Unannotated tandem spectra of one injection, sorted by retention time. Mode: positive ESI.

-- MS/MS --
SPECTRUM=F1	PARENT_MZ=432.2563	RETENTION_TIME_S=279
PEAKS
mz = 137.064, relInt = 7.5 | mz = 146.031, relInt = 11.0 | mz = 165.095, relInt = 15.8 | mz = 228.051, relInt = 89.9 | mz = 229.058, relInt = 100.0 | mz = 230.061, relInt = 8.1 | mz = 240.108, relInt = 17.1 | mz = 304.124, relInt = 8.9 | mz = 368.229, relInt = 8.6 | mz = 414.234, relInt = 15.1

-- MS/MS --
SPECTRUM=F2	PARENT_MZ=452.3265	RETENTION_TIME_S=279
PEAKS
mz = 110.075, relInt = 100.0 | mz = 145.105, relInt = 22.6 | mz = 156.081, relInt = 86.1 | mz = 159.122, relInt = 17.5 | mz = 161.137, relInt = 21.2 | mz = 253.199, relInt = 21.6 | mz = 397.314, relInt = 30.9 | mz = 406.308, relInt = 74.6 | mz = 407.310, relInt = 23.4 | mz = 415.326, relInt = 24.2

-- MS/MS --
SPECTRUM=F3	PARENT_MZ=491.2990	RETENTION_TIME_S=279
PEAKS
mz = 149.100, relInt = 9.6 | mz = 180.105, relInt = 9.3 | mz = 204.067, relInt = 7.8 | mz = 233.168, relInt = 6.4 | mz = 258.189, relInt = 6.7 | mz = 367.130, relInt = 16.3 | mz = 368.139, relInt = 12.6 | mz = 369.146, relInt = 7.1 | mz = 419.264, relInt = 100.0 | mz = 420.267, relInt = 28.2

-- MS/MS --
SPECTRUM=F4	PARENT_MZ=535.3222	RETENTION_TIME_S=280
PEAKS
mz = 85.033, relInt = 15.4 | mz = 121.106, relInt = 9.0 | mz = 126.026, relInt = 40.8 | mz = 144.106, relInt = 14.6 | mz = 231.177, relInt = 10.8 | mz = 249.188, relInt = 39.8 | mz = 409.308, relInt = 16.9 | mz = 410.293, relInt = 100.0 | mz = 411.297, relInt = 25.9 | mz = 462.271, relInt = 15.2

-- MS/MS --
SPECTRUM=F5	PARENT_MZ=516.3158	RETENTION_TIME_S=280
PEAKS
mz = 126.026, relInt = 29.9 | mz = 199.153, relInt = 12.6 | mz = 208.068, relInt = 21.5 | mz = 209.136, relInt = 14.9 | mz = 227.146, relInt = 24.4 | mz = 319.246, relInt = 23.8 | mz = 337.256, relInt = 70.5 | mz = 338.261, relInt = 17.6 | mz = 462.270, relInt = 100.0 | mz = 463.274, relInt = 28.0

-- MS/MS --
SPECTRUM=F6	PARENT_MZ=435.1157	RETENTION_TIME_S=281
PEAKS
mz = 109.105, relInt = 8.5 | mz = 124.043, relInt = 9.4 | mz = 216.108, relInt = 27.0 | mz = 228.052, relInt = 89.7 | mz = 229.057, relInt = 100.0 | mz = 230.064, relInt = 19.8 | mz = 240.108, relInt = 9.4 | mz = 304.124, relInt = 7.8 | mz = 414.238, relInt = 8.4 | mz = 432.243, relInt = 8.6

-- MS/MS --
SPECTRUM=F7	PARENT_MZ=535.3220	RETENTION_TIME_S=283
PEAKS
mz = 120.086, relInt = 8.6 | mz = 126.026, relInt = 14.9 | mz = 213.169, relInt = 7.2 | mz = 249.188, relInt = 11.0 | mz = 327.209, relInt = 7.5 | mz = 410.294, relInt = 34.8 | mz = 411.299, relInt = 9.1 | mz = 463.290, relInt = 100.0 | mz = 464.292, relInt = 27.9 | mz = 533.317, relInt = 11.8

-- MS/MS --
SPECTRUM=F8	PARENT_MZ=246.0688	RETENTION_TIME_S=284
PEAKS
mz = 158.064, relInt = 54.4 | mz = 160.079, relInt = 16.5 | mz = 169.056, relInt = 54.1 | mz = 170.061, relInt = 15.7 | mz = 174.041, relInt = 19.6 | mz = 200.056, relInt = 14.7 | mz = 202.036, relInt = 100.0 | mz = 203.043, relInt = 42.3 | mz = 204.050, relInt = 45.7 | mz = 228.051, relInt = 32.3

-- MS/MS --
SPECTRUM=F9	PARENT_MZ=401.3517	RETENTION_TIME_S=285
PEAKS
mz = 72.086, relInt = 34.0 | mz = 95.091, relInt = 30.0 | mz = 228.162, relInt = 36.6 | mz = 242.180, relInt = 30.5 | mz = 348.292, relInt = 70.5 | mz = 365.320, relInt = 43.2 | mz = 366.303, relInt = 100.0 | mz = 367.308, relInt = 30.5 | mz = 383.329, relInt = 78.1 | mz = 384.316, relInt = 54.5

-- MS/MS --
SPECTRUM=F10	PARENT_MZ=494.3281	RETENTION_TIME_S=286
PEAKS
mz = 134.064, relInt = 18.9 | mz = 157.068, relInt = 18.3 | mz = 186.153, relInt = 22.1 | mz = 245.157, relInt = 33.0 | mz = 258.188, relInt = 36.8 | mz = 287.166, relInt = 40.1 | mz = 312.199, relInt = 100.0 | mz = 313.187, relInt = 34.7 | mz = 330.209, relInt = 58.1 | mz = 376.214, relInt = 22.5

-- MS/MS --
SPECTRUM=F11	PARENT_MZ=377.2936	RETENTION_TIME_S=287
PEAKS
mz = 93.075, relInt = 27.9 | mz = 121.106, relInt = 37.3 | mz = 147.084, relInt = 47.6 | mz = 175.078, relInt = 27.8 | mz = 187.116, relInt = 32.3 | mz = 201.096, relInt = 29.2 | mz = 216.106, relInt = 55.9 | mz = 243.178, relInt = 36.9 | mz = 342.245, relInt = 92.3 | mz = 359.273, relInt = 100.0

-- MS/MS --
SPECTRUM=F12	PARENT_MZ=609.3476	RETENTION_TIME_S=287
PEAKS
mz = 124.080, relInt = 6.0 | mz = 164.075, relInt = 4.8 | mz = 180.106, relInt = 100.0 | mz = 181.109, relInt = 11.1 | mz = 182.085, relInt = 7.4 | mz = 287.142, relInt = 4.6 | mz = 303.173, relInt = 39.2 | mz = 304.177, relInt = 7.4 | mz = 484.247, relInt = 15.7 | mz = 485.249, relInt = 3.8

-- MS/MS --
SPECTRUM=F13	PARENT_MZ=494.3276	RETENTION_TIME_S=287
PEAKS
mz = 165.059, relInt = 24.0 | mz = 204.069, relInt = 22.0 | mz = 287.167, relInt = 22.5 | mz = 312.199, relInt = 100.0 | mz = 313.186, relInt = 41.2 | mz = 330.209, relInt = 64.9 | mz = 331.084, relInt = 31.8 | mz = 367.133, relInt = 52.3 | mz = 368.139, relInt = 29.2 | mz = 376.214, relInt = 30.0

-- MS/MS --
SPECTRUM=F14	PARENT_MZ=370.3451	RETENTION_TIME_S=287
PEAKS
mz = 107.090, relInt = 19.9 | mz = 133.106, relInt = 21.7 | mz = 145.105, relInt = 20.1 | mz = 157.106, relInt = 18.8 | mz = 199.154, relInt = 23.5 | mz = 200.204, relInt = 56.1 | mz = 213.168, relInt = 26.9 | mz = 216.199, relInt = 57.8 | mz = 247.173, relInt = 20.5 | mz = 355.266, relInt = 100.0

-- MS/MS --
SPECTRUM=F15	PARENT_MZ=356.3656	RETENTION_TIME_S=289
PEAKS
mz = 119.088, relInt = 13.3 | mz = 131.089, relInt = 13.8 | mz = 133.105, relInt = 14.8 | mz = 145.105, relInt = 22.5 | mz = 147.122, relInt = 18.0 | mz = 159.121, relInt = 19.9 | mz = 184.210, relInt = 27.1 | mz = 200.205, relInt = 100.0 | mz = 202.220, relInt = 71.2 | mz = 213.167, relInt = 23.2

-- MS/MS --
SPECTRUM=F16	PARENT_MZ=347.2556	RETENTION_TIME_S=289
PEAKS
mz = 95.090, relInt = 28.4 | mz = 107.090, relInt = 28.7 | mz = 109.105, relInt = 46.9 | mz = 121.105, relInt = 39.1 | mz = 131.089, relInt = 25.9 | mz = 133.106, relInt = 33.3 | mz = 147.121, relInt = 26.0 | mz = 265.220, relInt = 31.4 | mz = 275.203, relInt = 75.4 | mz = 293.214, relInt = 100.0

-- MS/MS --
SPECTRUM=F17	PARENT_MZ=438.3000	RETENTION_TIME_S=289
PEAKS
mz = 85.033, relInt = 69.6 | mz = 103.080, relInt = 19.3 | mz = 123.048, relInt = 100.0 | mz = 131.074, relInt = 95.5 | mz = 144.106, relInt = 17.3 | mz = 231.115, relInt = 17.8 | mz = 249.188, relInt = 22.0 | mz = 277.183, relInt = 95.6 | mz = 278.187, relInt = 16.6 | mz = 379.215, relInt = 18.9

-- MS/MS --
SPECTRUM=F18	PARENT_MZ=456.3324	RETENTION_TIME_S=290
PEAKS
mz = 103.080, relInt = 19.1 | mz = 117.094, relInt = 6.5 | mz = 131.074, relInt = 100.0 | mz = 132.078, relInt = 6.0 | mz = 162.058, relInt = 5.2 | mz = 175.137, relInt = 4.1 | mz = 189.116, relInt = 5.4 | mz = 231.116, relInt = 4.3 | mz = 389.253, relInt = 37.9 | mz = 454.325, relInt = 5.4

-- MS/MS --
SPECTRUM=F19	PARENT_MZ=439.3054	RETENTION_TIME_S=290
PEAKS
mz = 85.034, relInt = 13.0 | mz = 103.079, relInt = 27.3 | mz = 123.049, relInt = 21.7 | mz = 131.074, relInt = 100.0 | mz = 132.078, relInt = 8.3 | mz = 137.065, relInt = 10.4 | mz = 231.116, relInt = 49.7 | mz = 232.119, relInt = 11.1 | mz = 277.182, relInt = 22.1 | mz = 437.258, relInt = 6.2

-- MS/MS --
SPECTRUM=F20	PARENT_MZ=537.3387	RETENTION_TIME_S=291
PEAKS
mz = 85.033, relInt = 21.4 | mz = 126.026, relInt = 46.6 | mz = 144.106, relInt = 12.8 | mz = 283.167, relInt = 15.9 | mz = 287.225, relInt = 27.7 | mz = 325.240, relInt = 19.4 | mz = 358.207, relInt = 14.3 | mz = 411.323, relInt = 21.3 | mz = 412.308, relInt = 100.0 | mz = 413.312, relInt = 34.8

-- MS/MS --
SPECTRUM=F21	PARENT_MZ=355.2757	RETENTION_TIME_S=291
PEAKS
mz = 95.092, relInt = 10.1 | mz = 105.074, relInt = 10.1 | mz = 109.105, relInt = 10.3 | mz = 119.089, relInt = 9.2 | mz = 145.104, relInt = 9.2 | mz = 159.121, relInt = 10.9 | mz = 184.210, relInt = 22.4 | mz = 200.204, relInt = 100.0 | mz = 201.208, relInt = 9.6 | mz = 202.220, relInt = 48.2

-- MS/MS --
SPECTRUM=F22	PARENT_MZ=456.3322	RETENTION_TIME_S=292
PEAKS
mz = 103.080, relInt = 22.1 | mz = 117.095, relInt = 4.7 | mz = 131.074, relInt = 100.0 | mz = 132.078, relInt = 9.4 | mz = 175.135, relInt = 3.1 | mz = 309.091, relInt = 3.2 | mz = 351.187, relInt = 3.2 | mz = 389.254, relInt = 52.4

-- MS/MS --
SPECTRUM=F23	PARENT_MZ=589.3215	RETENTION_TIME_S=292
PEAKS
mz = 299.142, relInt = 9.8 | mz = 346.194, relInt = 8.4 | mz = 348.210, relInt = 17.9 | mz = 392.199, relInt = 11.9 | mz = 406.214, relInt = 15.2 | mz = 421.238, relInt = 20.1 | mz = 464.220, relInt = 100.0 | mz = 465.227, relInt = 90.1 | mz = 466.234, relInt = 56.9 | mz = 467.237, relInt = 12.3

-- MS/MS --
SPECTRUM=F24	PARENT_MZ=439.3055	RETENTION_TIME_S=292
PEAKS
mz = 103.080, relInt = 18.5 | mz = 123.048, relInt = 7.4 | mz = 131.074, relInt = 82.2 | mz = 137.064, relInt = 100.0 | mz = 151.080, relInt = 7.2 | mz = 250.146, relInt = 9.5 | mz = 267.175, relInt = 7.6 | mz = 308.072, relInt = 33.7 | mz = 351.089, relInt = 28.5 | mz = 422.161, relInt = 7.5

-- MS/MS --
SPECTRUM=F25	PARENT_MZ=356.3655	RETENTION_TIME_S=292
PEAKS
mz = 159.121, relInt = 3.2 | mz = 184.209, relInt = 3.8 | mz = 200.205, relInt = 35.8 | mz = 201.208, relInt = 3.1 | mz = 202.219, relInt = 12.6 | mz = 354.339, relInt = 100.0

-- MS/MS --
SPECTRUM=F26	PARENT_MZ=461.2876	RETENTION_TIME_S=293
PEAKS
mz = 389.253, relInt = 100.0 | mz = 390.256, relInt = 21.4

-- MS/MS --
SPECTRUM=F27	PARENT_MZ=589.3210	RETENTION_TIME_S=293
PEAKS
mz = 299.142, relInt = 23.2 | mz = 346.195, relInt = 5.6 | mz = 348.209, relInt = 13.8 | mz = 392.199, relInt = 8.8 | mz = 406.214, relInt = 13.5 | mz = 421.238, relInt = 14.7 | mz = 464.220, relInt = 68.4 | mz = 465.227, relInt = 63.5 | mz = 466.235, relInt = 100.0 | mz = 467.239, relInt = 22.6

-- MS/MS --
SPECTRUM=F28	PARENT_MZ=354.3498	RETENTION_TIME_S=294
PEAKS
mz = 95.089, relInt = 8.6 | mz = 119.091, relInt = 6.6 | mz = 133.105, relInt = 8.9 | mz = 157.106, relInt = 6.6 | mz = 161.136, relInt = 7.4 | mz = 198.191, relInt = 9.7 | mz = 200.205, relInt = 100.0 | mz = 201.207, relInt = 13.9 | mz = 202.218, relInt = 8.5 | mz = 213.167, relInt = 9.5

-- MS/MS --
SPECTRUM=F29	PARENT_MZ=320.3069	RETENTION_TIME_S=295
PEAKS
mz = 91.059, relInt = 85.0 | mz = 92.062, relInt = 6.7 | mz = 212.240, relInt = 3.8 | mz = 228.236, relInt = 100.0 | mz = 229.238, relInt = 13.5

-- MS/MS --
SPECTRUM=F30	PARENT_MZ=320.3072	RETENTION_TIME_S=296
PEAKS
mz = 91.059, relInt = 92.1 | mz = 92.062, relInt = 4.4 | mz = 109.106, relInt = 4.2 | mz = 210.225, relInt = 5.5 | mz = 212.239, relInt = 6.0 | mz = 228.202, relInt = 10.6 | mz = 228.236, relInt = 100.0 | mz = 229.239, relInt = 12.5 | mz = 249.189, relInt = 3.4

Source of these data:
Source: Mus musculus
Acquired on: impact
Study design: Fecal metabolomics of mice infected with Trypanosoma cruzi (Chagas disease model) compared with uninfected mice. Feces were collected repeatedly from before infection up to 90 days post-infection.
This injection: treatment: uninfected control; extract: 50% methanol; health: healthy; infection phase: post; time: day 90 post-infection; method: LC-MS C18 positive ESI, maXis Impact; material: feces; latitude and longitude as deposited: 32.84 N, 117.26 W
Accession: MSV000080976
